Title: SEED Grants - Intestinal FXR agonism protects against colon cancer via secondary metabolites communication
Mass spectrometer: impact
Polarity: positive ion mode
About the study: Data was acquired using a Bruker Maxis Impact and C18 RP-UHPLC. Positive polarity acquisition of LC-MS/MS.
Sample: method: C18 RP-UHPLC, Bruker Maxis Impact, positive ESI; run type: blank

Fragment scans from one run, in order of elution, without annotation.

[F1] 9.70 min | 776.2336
| peak_mz | Intensity [%] |
| --- | --- |
| 167.055 | 14 |
| 223.064 | 32 |
| 224.065 | 8 |
| 225.044 | 18 |
| 267.001 | 9 |
| 268.977 | 8 |
| 281.053 | 16 |
| 285.012 | 27 |
| 297.083 | 9 |
| 299.062 | 61 |
| 300.064 | 10 |
| 301.059 | 7 |
| 303.020 | 14 |
| 341.021 | 13 |
| 355.071 | 100 |
| 356.072 | 33 |
| 357.068 | 16 |
| 359.028 | 54 |
| 360.029 | 13 |
| 361.025 | 8 |
| 371.104 | 27 |
| 372.100 | 9 |
| 373.089 | 9 |
| 374.092 | 5 |
| 375.077 | 8 |
| 415.043 | 7 |
| 429.092 | 22 |
| 430.090 | 11 |

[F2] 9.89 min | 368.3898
| peak_mz | Intensity [%] |
| --- | --- |
| 130.158 | 18 |
| 200.130 | 8 |
| 257.268 | 5 |
| 312.329 | 10 |
| 313.334 | 8 |
| 368.388 | 100 |

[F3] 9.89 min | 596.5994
| peak_mz | Intensity [%] |
| --- | --- |
| 176.036 | 5 |
| 184.951 | 6 |
| 199.099 | 5 |
| 207.096 | 6 |
| 217.138 | 5 |
| 283.262 | 41 |
| 284.268 | 5 |
| 284.300 | 4 |
| 286.997 | 6 |
| 311.295 | 100 |
| 312.329 | 91 |
| 313.331 | 23 |
| 313.970 | 7 |
| 314.817 | 5 |
| 324.032 | 5 |
| 330.344 | 6 |
| 340.358 | 31 |
| 341.360 | 8 |
| 358.364 | 4 |
| 360.186 | 4 |
| 369.208 | 5 |
| 375.219 | 7 |
| 391.214 | 5 |
| 416.281 | 6 |
| 539.482 | 6 |
| 578.609 | 5 |
| 596.600 | 96 |

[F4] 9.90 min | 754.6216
| peak_mz | Intensity [%] |
| --- | --- |
| 104.107 | 26 |
| 175.031 | 9 |
| 178.105 | 6 |
| 183.113 | 4 |
| 190.909 | 5 |
| 217.925 | 7 |
| 237.015 | 5 |
| 247.994 | 5 |
| 268.833 | 4 |
| 309.851 | 6 |
| 344.077 | 5 |
| 440.772 | 4 |
| 472.374 | 6 |
| 498.376 | 5 |
| 686.401 | 6 |
| 754.620 | 100 |

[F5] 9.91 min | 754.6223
| peak_mz | Intensity [%] |
| --- | --- |
| 104.107 | 25 |
| 132.103 | 10 |
| 165.168 | 5 |
| 171.060 | 5 |
| 190.900 | 5 |
| 229.065 | 7 |
| 244.839 | 5 |
| 261.069 | 5 |
| 265.159 | 5 |
| 284.816 | 5 |
| 345.783 | 4 |
| 412.076 | 7 |
| 483.251 | 6 |
| 589.055 | 5 |
| 618.569 | 5 |
| 754.620 | 100 |

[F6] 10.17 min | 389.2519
| peak_mz | Intensity [%] |
| --- | --- |
| 109.070 | 6 |
| 128.000 | 7 |
| 161.096 | 7 |
| 184.887 | 12 |
| 188.027 | 6 |
| 267.100 | 8 |
| 387.244 | 22 |
| 387.278 | 17 |
| 389.252 | 100 |

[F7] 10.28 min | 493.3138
| peak_mz | Intensity [%] |
| --- | --- |
| 95.085 | 1 |
| 97.079 | 1 |
| 113.960 | 2 |
| 116.077 | 2 |
| 124.096 | 2 |
| 145.105 | 1 |
| 149.023 | 2 |
| 179.153 | 1 |
| 181.063 | 2 |
| 197.012 | 1 |
| 199.018 | 1 |
| 230.020 | 1 |
| 246.110 | 2 |
| 253.039 | 1 |
| 261.140 | 2 |
| 265.303 | 1 |
| 269.301 | 2 |
| 270.316 | 4 |
| 298.348 | 2 |
| 346.010 | 1 |
| 350.265 | 1 |
| 401.235 | 2 |
| 427.207 | 1 |
| 490.300 | 2 |
| 490.337 | 2 |
| 491.293 | 2 |
| 491.361 | 1 |
| 493.316 | 100 |

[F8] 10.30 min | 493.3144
| peak_mz | Intensity [%] |
| --- | --- |
| 85.103 | 3 |
| 113.057 | 2 |
| 118.122 | 2 |
| 144.037 | 2 |
| 175.034 | 3 |
| 176.064 | 3 |
| 181.018 | 2 |
| 183.099 | 2 |
| 184.896 | 2 |
| 193.060 | 2 |
| 203.008 | 2 |
| 229.117 | 2 |
| 236.875 | 2 |
| 242.287 | 3 |
| 243.140 | 2 |
| 248.946 | 2 |
| 262.103 | 2 |
| 270.322 | 3 |
| 296.348 | 2 |
| 309.290 | 2 |
| 350.184 | 2 |
| 357.149 | 2 |
| 410.433 | 2 |
| 435.314 | 2 |
| 490.150 | 2 |
| 490.294 | 3 |
| 491.307 | 4 |
| 493.314 | 100 |

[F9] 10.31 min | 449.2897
| peak_mz | Intensity [%] |
| --- | --- |
| 176.067 | 2 |
| 192.926 | 2 |
| 201.144 | 3 |
| 202.900 | 2 |
| 203.036 | 3 |
| 215.092 | 4 |
| 258.080 | 2 |
| 263.097 | 3 |
| 264.121 | 3 |
| 270.256 | 3 |
| 284.261 | 2 |
| 284.811 | 3 |
| 295.066 | 2 |
| 314.136 | 3 |
| 316.167 | 3 |
| 316.190 | 2 |
| 346.305 | 3 |
| 349.237 | 3 |
| 359.266 | 2 |
| 389.300 | 3 |
| 402.055 | 3 |
| 413.123 | 3 |
| 414.292 | 3 |
| 444.198 | 2 |
| 446.316 | 5 |
| 447.299 | 13 |
| 449.287 | 100 |

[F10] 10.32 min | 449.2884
| peak_mz | Intensity [%] |
| --- | --- |
| 91.056 | 3 |
| 101.096 | 3 |
| 175.029 | 2 |
| 177.075 | 3 |
| 187.012 | 2 |
| 215.134 | 2 |
| 217.108 | 3 |
| 225.006 | 3 |
| 270.131 | 3 |
| 289.159 | 2 |
| 291.123 | 2 |
| 320.807 | 2 |
| 322.960 | 2 |
| 326.928 | 2 |
| 332.968 | 2 |
| 362.032 | 3 |
| 369.242 | 2 |
| 371.164 | 5 |
| 393.217 | 2 |
| 403.329 | 3 |
| 446.309 | 3 |
| 447.241 | 2 |
| 447.297 | 14 |
| 449.287 | 100 |

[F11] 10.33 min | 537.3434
| peak_mz | Intensity [%] |
| --- | --- |
| 90.982 | 3 |
| 132.987 | 2 |
| 135.118 | 4 |
| 176.065 | 2 |
| 184.890 | 3 |
| 193.063 | 2 |
| 193.085 | 2 |
| 197.203 | 2 |
| 199.098 | 5 |
| 215.087 | 2 |
| 225.029 | 2 |
| 233.072 | 2 |
| 245.089 | 3 |
| 282.281 | 4 |
| 287.143 | 4 |
| 316.192 | 2 |
| 331.173 | 3 |
| 343.222 | 3 |
| 348.006 | 2 |
| 359.139 | 2 |
| 369.146 | 2 |
| 371.162 | 5 |
| 389.190 | 2 |
| 415.210 | 2 |
| 448.729 | 2 |
| 479.123 | 2 |
| 535.324 | 4 |
| 537.341 | 100 |

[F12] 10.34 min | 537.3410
| peak_mz | Intensity [%] |
| --- | --- |
| 135.123 | 3 |
| 140.066 | 3 |
| 146.015 | 2 |
| 163.917 | 2 |
| 173.024 | 2 |
| 175.034 | 2 |
| 185.081 | 2 |
| 216.070 | 3 |
| 251.985 | 2 |
| 256.858 | 2 |
| 268.819 | 2 |
| 271.177 | 3 |
| 282.276 | 10 |
| 298.276 | 2 |
| 299.301 | 2 |
| 311.117 | 2 |
| 342.874 | 3 |
| 371.168 | 9 |
| 372.168 | 3 |
| 382.166 | 2 |
| 387.246 | 2 |
| 425.216 | 4 |
| 455.271 | 2 |
| 469.253 | 2 |
| 477.208 | 3 |
| 489.302 | 2 |
| 534.366 | 4 |
| 537.340 | 100 |

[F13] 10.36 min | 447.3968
| peak_mz | Intensity [%] |
| --- | --- |
| 83.013 | 41 |
| 118.997 | 31 |
| 127.041 | 30 |
| 129.060 | 30 |
| 130.027 | 33 |
| 163.119 | 40 |
| 167.056 | 51 |
| 199.993 | 33 |
| 268.043 | 43 |
| 289.177 | 34 |
| 331.202 | 37 |
| 332.179 | 30 |
| 358.144 | 33 |
| 366.744 | 30 |
| 378.320 | 37 |
| 445.277 | 92 |
| 445.318 | 100 |

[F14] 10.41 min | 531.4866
| peak_mz | Intensity [%] |
| --- | --- |
| 80.948 | 6 |
| 119.090 | 7 |
| 140.066 | 6 |
| 156.996 | 6 |
| 161.058 | 13 |
| 163.073 | 6 |
| 177.132 | 10 |
| 193.087 | 9 |
| 198.877 | 6 |
| 201.050 | 5 |
| 233.186 | 6 |
| 256.120 | 6 |
| 292.118 | 5 |
| 320.908 | 7 |
| 359.206 | 7 |
| 381.188 | 5 |
| 395.191 | 5 |
| 397.958 | 5 |
| 415.295 | 5 |
| 441.279 | 5 |
| 531.490 | 100 |

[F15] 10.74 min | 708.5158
| peak_mz | Intensity [%] |
| --- | --- |
| 383.141 | 6 |
| 439.204 | 17 |
| 440.209 | 8 |
| 495.267 | 95 |
| 496.270 | 21 |
| 497.272 | 4 |
| 551.332 | 84 |
| 552.332 | 36 |
| 553.338 | 7 |
| 607.392 | 100 |
| 608.399 | 30 |
| 609.396 | 7 |
| 663.454 | 61 |
| 664.457 | 29 |
| 665.458 | 6 |
| 706.829 | 2 |

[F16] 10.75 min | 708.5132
| peak_mz | Intensity [%] |
| --- | --- |
| 439.206 | 18 |
| 440.208 | 6 |
| 495.268 | 92 |
| 496.271 | 25 |
| 497.275 | 6 |
| 551.329 | 100 |
| 552.333 | 28 |
| 553.333 | 9 |
| 607.393 | 83 |
| 608.397 | 44 |
| 609.398 | 9 |
| 663.455 | 65 |
| 664.457 | 29 |
| 665.456 | 5 |

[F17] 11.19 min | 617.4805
| peak_mz | Intensity [%] |
| --- | --- |
| 125.996 | 5 |
| 140.065 | 4 |
| 158.963 | 4 |
| 162.011 | 4 |
| 175.028 | 6 |
| 197.923 | 5 |
| 212.074 | 5 |
| 256.826 | 4 |
| 305.183 | 5 |
| 317.267 | 4 |
| 407.180 | 4 |
| 559.523 | 100 |
| 560.520 | 64 |
| 561.524 | 8 |
| 615.439 | 4 |
| 615.529 | 6 |
| 615.580 | 28 |

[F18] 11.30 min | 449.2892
| peak_mz | Intensity [%] |
| --- | --- |
| 171.058 | 3 |
| 176.067 | 4 |
| 212.108 | 3 |
| 215.139 | 3 |
| 276.127 | 4 |
| 294.011 | 4 |
| 315.226 | 5 |
| 316.980 | 3 |
| 337.160 | 3 |
| 345.068 | 3 |
| 412.184 | 3 |
| 447.291 | 19 |
| 449.287 | 100 |

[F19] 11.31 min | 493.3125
| peak_mz | Intensity [%] |
| --- | --- |
| 139.068 | 3 |
| 144.036 | 3 |
| 157.056 | 3 |
| 190.052 | 5 |
| 213.109 | 3 |
| 227.067 | 3 |
| 229.052 | 3 |
| 246.863 | 3 |
| 270.314 | 8 |
| 301.165 | 4 |
| 307.121 | 3 |
| 315.125 | 4 |
| 315.185 | 3 |
| 348.088 | 4 |
| 353.156 | 5 |
| 354.015 | 4 |
| 423.025 | 3 |
| 429.131 | 3 |
| 430.375 | 3 |
| 432.272 | 3 |
| 435.320 | 3 |
| 490.311 | 4 |
| 493.315 | 100 |

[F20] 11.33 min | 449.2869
| peak_mz | Intensity [%] |
| --- | --- |
| 158.065 | 4 |
| 176.025 | 4 |
| 176.068 | 5 |
| 188.066 | 5 |
| 222.907 | 4 |
| 231.101 | 4 |
| 237.114 | 5 |
| 245.121 | 4 |
| 281.175 | 4 |
| 328.230 | 5 |
| 332.220 | 4 |
| 337.181 | 4 |
| 344.147 | 4 |
| 363.212 | 4 |
| 393.147 | 4 |
| 394.964 | 4 |
| 410.233 | 6 |
| 447.248 | 4 |
| 447.291 | 30 |
| 449.290 | 100 |

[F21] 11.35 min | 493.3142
| peak_mz | Intensity [%] |
| --- | --- |
| 117.960 | 3 |
| 126.101 | 3 |
| 155.068 | 3 |
| 163.059 | 3 |
| 171.060 | 3 |
| 172.033 | 3 |
| 186.998 | 3 |
| 198.052 | 3 |
| 204.071 | 3 |
| 209.079 | 4 |
| 219.058 | 2 |
| 223.103 | 2 |
| 238.059 | 3 |
| 242.285 | 5 |
| 244.976 | 3 |
| 270.322 | 3 |
| 272.326 | 4 |
| 298.356 | 3 |
| 325.091 | 3 |
| 355.118 | 3 |
| 381.185 | 5 |
| 382.217 | 2 |
| 387.951 | 2 |
| 421.223 | 3 |
| 490.304 | 3 |
| 491.296 | 3 |
| 491.330 | 4 |
| 493.314 | 100 |

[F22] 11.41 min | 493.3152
| peak_mz | Intensity [%] |
| --- | --- |
| 159.061 | 6 |
| 160.050 | 7 |
| 179.066 | 8 |
| 184.899 | 6 |
| 189.098 | 6 |
| 202.924 | 5 |
| 204.058 | 6 |
| 216.104 | 6 |
| 240.851 | 6 |
| 242.213 | 8 |
| 252.040 | 7 |
| 255.050 | 7 |
| 270.322 | 12 |
| 271.322 | 6 |
| 276.131 | 6 |
| 277.195 | 8 |
| 298.963 | 6 |
| 299.345 | 8 |
| 329.198 | 6 |
| 349.234 | 6 |
| 370.204 | 5 |
| 443.072 | 8 |
| 493.313 | 100 |

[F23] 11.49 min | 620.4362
| peak_mz | Intensity [%] |
| --- | --- |
| 112.013 | 19 |
| 140.904 | 18 |
| 158.016 | 18 |
| 168.005 | 17 |
| 175.035 | 33 |
| 225.005 | 17 |
| 233.187 | 31 |
| 242.284 | 20 |
| 268.949 | 18 |
| 301.942 | 17 |
| 326.961 | 25 |
| 331.960 | 21 |
| 334.973 | 19 |
| 367.875 | 20 |
| 386.689 | 17 |
| 387.172 | 21 |
| 393.968 | 39 |
| 403.215 | 18 |
| 428.001 | 28 |
| 463.305 | 17 |
| 464.257 | 19 |
| 477.998 | 25 |
| 480.085 | 18 |
| 540.005 | 100 |
| 541.037 | 31 |
| 558.028 | 52 |
| 560.506 | 27 |
| 620.444 | 36 |

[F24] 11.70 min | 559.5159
| peak_mz | Intensity [%] |
| --- | --- |
| 121.105 | 5 |
| 134.015 | 5 |
| 162.016 | 5 |
| 162.053 | 5 |
| 188.027 | 6 |
| 195.004 | 5 |
| 209.075 | 7 |
| 231.150 | 6 |
| 259.246 | 5 |
| 265.029 | 5 |
| 290.109 | 5 |
| 298.959 | 6 |
| 391.231 | 5 |
| 392.309 | 5 |
| 439.812 | 6 |
| 559.518 | 100 |

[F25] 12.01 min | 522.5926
| peak_mz | Intensity [%] |
| --- | --- |
| 160.035 | 8 |
| 175.039 | 6 |
| 183.864 | 5 |
| 184.891 | 10 |
| 190.940 | 5 |
| 203.129 | 8 |
| 212.054 | 5 |
| 219.080 | 6 |
| 237.017 | 6 |
| 265.142 | 7 |
| 280.070 | 6 |
| 289.098 | 6 |
| 295.159 | 7 |
| 463.015 | 6 |
| 465.125 | 5 |
| 520.444 | 6 |
| 522.597 | 100 |

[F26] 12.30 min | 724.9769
| peak_mz | Intensity [%] |
| --- | --- |
| 582.024 | 8 |
| 583.030 | 3 |
| 602.021 | 7 |
| 603.022 | 3 |
| 637.952 | 5 |
| 639.948 | 3 |
| 661.956 | 3 |
| 663.930 | 3 |
| 681.954 | 11 |
| 682.957 | 2 |
| 683.952 | 24 |
| 684.951 | 3 |
| 685.954 | 6 |
| 701.961 | 100 |
| 702.967 | 13 |
| 703.960 | 51 |
| 704.957 | 5 |
| 711.959 | 15 |
| 712.959 | 3 |
| 713.955 | 8 |
| 714.950 | 3 |
| 724.973 | 3 |

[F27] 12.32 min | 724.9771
| peak_mz | Intensity [%] |
| --- | --- |
| 582.016 | 10 |
| 602.022 | 6 |
| 619.943 | 2 |
| 637.948 | 2 |
| 643.945 | 2 |
| 663.943 | 3 |
| 681.957 | 13 |
| 682.959 | 3 |
| 683.949 | 21 |
| 684.956 | 4 |
| 685.953 | 9 |
| 701.959 | 100 |
| 702.963 | 11 |
| 703.960 | 39 |
| 704.971 | 5 |
| 711.959 | 17 |
| 713.950 | 5 |
| 724.973 | 6 |

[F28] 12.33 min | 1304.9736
| peak_mz | Intensity [%] |
| --- | --- |
| 248.900 | 3 |
| 622.025 | 2 |
| 681.948 | 4 |
| 683.950 | 24 |
| 684.949 | 3 |
| 685.954 | 6 |
| 701.960 | 100 |
| 702.963 | 12 |
| 703.957 | 42 |
| 704.960 | 6 |
| 711.954 | 10 |
| 712.958 | 2 |
| 713.951 | 4 |
| 1304.968 | 27 |
